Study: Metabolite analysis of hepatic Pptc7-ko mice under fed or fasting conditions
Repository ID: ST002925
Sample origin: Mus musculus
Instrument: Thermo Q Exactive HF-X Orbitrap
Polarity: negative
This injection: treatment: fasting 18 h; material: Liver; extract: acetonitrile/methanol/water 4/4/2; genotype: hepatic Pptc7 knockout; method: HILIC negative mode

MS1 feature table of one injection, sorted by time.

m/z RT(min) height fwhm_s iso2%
492.2794 0.82 7.9e5 5 -
199.0066 0.82 7.7e5 5 -
396.8767 0.82 6.7e5 13 -
387.0264 0.82 6.4e5 6 -
181.9912 0.83 4.6e6 5 -
414.8874 0.83 1.7e6 19 -
180.0331 0.83 1.6e6 6 -
336.9098 0.83 1.5e6 49 -
293.0637 0.83 1.3e6 7 -
474.2331 0.83 8.8e5 3 -
253.1445 0.83 8.6e5 19 -
336.9638 0.83 6.6e5 17 -
482.2952 0.83 6.3e5 6 -
418.9131 0.83 5.9e5 8 -
83.0241 0.84 6.3e5 17 -
137.0236 0.86 1.7e6 7 -
253.0176 0.86 9.8e5 3 -
256.1919 0.86 7.8e5 14 -
178.8798 0.87 2.4e6 5 -
234.8548 0.87 1.9e6 5 -
193.9501 0.87 1.5e6 5 -
139.9780 0.87 1.1e6 3 -
180.8783 0.87 9.7e5 5 -
157.9002 0.88 2.3e6 3 -
146.9077 0.88 2.0e6 9 -
148.9059 0.88 8.5e5 8 -
239.1652 0.89 1.3e6 17 -
236.0783 0.90 1.1e6 3 -
212.0053 0.90 1.0e6 10 -
178.0539 0.90 6.8e5 8 -
188.1110 0.90 6.1e5 3 -
311.0613 0.90 5.4e5 4 -
333.1854 0.91 2.6e6 9 -
206.9966 0.91 9.8e5 6 -
305.1720 0.91 9.5e5 15 -
159.1020 0.91 9.3e5 20 -
140.9077 0.91 6.9e5 8 -
241.9320 0.91 6.2e5 6 -
393.0651 0.91 6.1e5 2 -
188.0018 0.91 5.9e5 4 -
327.1538 0.94 9.3e5 14 -
146.8499 0.94 7.7e5 6 -
244.8971 0.95 2.6e6 4 -
125.0348 0.95 1.4e6 4 -
231.9434 0.95 1.0e6 5 -
401.8989 0.95 5.9e5 5 -
163.0605 0.96 2.6e6 3 -
360.1303 0.96 2.3e6 3 -
333.1113 0.96 1.6e6 4 36
340.1403 0.96 9.3e5 3 -
119.9461 0.96 8.0e5 65 -
236.0047 0.96 7.5e5 4 -
308.0118 0.97 4.0e6 3 8
96.9592 0.97 2.2e6 4 -
213.0436 0.98 5.5e5 5 -
400.0050 0.98 1.2e6 3 -
257.1758 1.00 1.5e6 17 -
142.9567 1.01 1.2e6 9 -
255.1602 1.01 1.1e6 15 -
225.1494 1.01 6.8e5 16 -
149.0600 1.01 5.8e5 19 -
177.0399 1.02 4.0e6 4 -
205.0350 1.02 3.1e6 13 -
217.0173 1.02 1.0e6 6 -
228.1604 1.03 4.3e6 7 -
243.1026 1.03 1.6e6 10 -
268.0312 1.03 1.5e6 12 -
213.1493 1.03 1.3e6 6 -
114.0188 1.03 1.1e6 6 -
185.1178 1.03 1.0e6 18 -
346.1807 1.03 1.0e6 6 -
416.1417 1.03 9.6e5 10 -
222.0804 1.03 9.1e5 6 -
209.0663 1.03 8.3e5 9 -
137.0348 1.03 5.6e5 6 -
324.1793 1.04 2.8e6 17 -
135.0443 1.04 2.6e6 13 -
264.1582 1.04 2.6e6 16 -
211.0721 1.04 6.1e5 6 -
498.0906 1.04 5.8e5 11 -
151.0506 1.05 5.7e5 6 -
187.1335 1.06 8.1e5 10 -
189.0335 1.07 2.1e6 9 -
233.0123 1.07 8.1e5 5 -
243.0444 1.08 2.1e6 10 -
356.1037 1.08 1.9e6 5 -
510.2534 1.08 1.8e6 9 -
244.8972 1.08 1.1e6 4 -
296.0824 1.08 7.0e5 6 -
494.2588 1.08 6.7e5 11 -
121.0286 1.10 4.6e6 35 -
191.0491 1.10 5.4e5 12 -
497.2777 1.11 1.5e6 12 -
80.9642 1.11 1.5e6 7 -
73.0285 1.11 1.2e6 31 -
164.0380 1.11 1.1e6 11 -
359.1866 1.11 7.4e5 7 -
745.5033 1.11 6.5e5 4 -
251.0157 1.11 5.8e5 7 -
773.5350 1.11 5.8e5 5 -
211.0585 1.11 5.5e5 9 -
747.5195 1.12 2.8e6 6 10
304.0788 1.12 3.3e6 9 -
332.8842 1.12 1.2e6 57 -
242.0863 1.12 9.4e5 7 -
277.0597 1.13 1.0e6 7 -
171.0115 1.15 1.2e6 9 -
186.1131 1.15 1.1e6 19 -
91.0292 1.15 9.4e5 43 -
166.0503 1.15 7.4e5 9 -
301.1043 1.16 2.3e6 8 -
474.8541 1.16 1.3e6 56 -
572.8062 1.16 7.3e5 34 -
360.9258 1.16 6.7e5 14 -
201.1129 1.16 6.0e5 8 -
193.0227 1.16 5.5e5 9 -
619.2896 1.17 4.1e6 24 -
196.0281 1.17 3.3e6 19 -
248.0789 1.17 2.5e6 9 -
308.1003 1.17 1.9e6 8 -
375.8943 1.17 7.9e5 37 -
311.0747 1.17 6.3e5 8 -
112.9867 1.19 9.9e5 5 -
167.9311 1.21 2.6e6 6 -
169.9282 1.21 8.2e5 5 -
434.8615 1.25 4.2e6 37 -
374.8947 1.25 3.6e6 37 -
235.9535 1.25 2.8e6 41 -
129.0185 1.25 2.8e6 26 -
115.0028 1.25 1.8e6 10 -
85.0034 1.25 1.8e6 4 -
314.8736 1.25 1.3e6 37 -
516.2892 1.25 9.8e5 14 -
494.8286 1.25 9.8e5 35 -
516.8104 1.25 7.7e5 36 -
358.9288 1.25 7.6e5 11 -
364.1803 1.25 7.4e5 18 -
456.8436 1.25 7.0e5 36 -
234.9287 1.25 6.8e5 36 -
102.0187 1.27 6.9e5 59 -
211.0214 1.28 7.4e5 15 -
195.9351 1.30 9.9e5 5 -
95.9336 1.31 7.5e5 5 -
206.0125 1.31 5.7e5 14 -
311.9017 1.33 2.7e6 36 -
75.0078 1.33 5.4e5 56 -
312.8988 1.35 1.9e6 36 -
372.8653 1.35 6.0e5 30 -
392.9055 1.39 1.3e6 37 -
594.7881 1.39 5.7e5 34 -
470.8283 1.39 5.6e5 34 -
370.8689 1.40 3.3e6 34 -
101.0235 1.40 1.2e6 9 -
313.9311 1.40 1.2e6 32 -
140.9678 1.42 2.6e6 11 -
296.9800 1.42 9.3e5 5 -
294.0057 1.42 7.4e5 5 -
79.9564 1.42 7.1e5 12 -
594.2728 1.42 6.3e5 24 -
232.9616 1.42 5.8e5 7 -
293.8912 1.43 2.4e6 36 -
512.8390 1.43 9.2e5 33 -
430.8357 1.43 6.7e5 33 -
99.0078 1.46 1.8e6 28 -
175.0177 1.47 7.1e5 11 -
115.0392 1.48 3.5e6 22 -
194.0488 1.51 3.2e6 21 -
580.2933 1.51 1.1e6 13 -
510.2534 1.51 8.7e5 21 -
229.0386 1.51 8.2e5 11 -
263.0442 1.51 7.0e5 9 -
310.9565 1.51 6.1e5 36 -
254.1011 1.51 6.1e5 21 -
534.8210 1.51 5.6e5 35 -
287.0887 1.51 2.0e6 10 -
315.9272 1.51 1.1e6 57 -
211.0110 1.51 9.6e5 14 -
123.9012 1.51 8.2e5 53 -
159.0292 1.51 8.0e5 9 -
447.1347 1.51 7.4e5 12 -
516.2820 1.51 7.3e5 9 -
184.0610 1.52 5.6e5 10 -
150.0223 1.53 1.7e6 17 -
177.0334 1.53 9.1e5 10 -
134.0464 1.54 2.3e6 5 -
279.9955 1.54 1.4e6 5 -
500.2870 1.54 9.2e5 14 -
392.8511 1.54 8.2e5 37 -
146.8497 1.55 1.1e6 4 -
228.0704 1.55 7.1e5 10 -
147.0791 1.55 6.4e5 11 -
181.9946 1.55 6.2e5 7 -
154.8761 1.55 5.7e5 3 -
159.9647 1.57 6.4e5 46 -
317.9023 1.59 6.9e5 11 -
316.9212 1.60 4.5e6 5 -
401.8989 1.60 4.3e6 5 -
162.9393 1.60 4.1e6 7 -
209.9488 1.60 3.5e6 6 15
161.9130 1.60 2.8e6 5 -
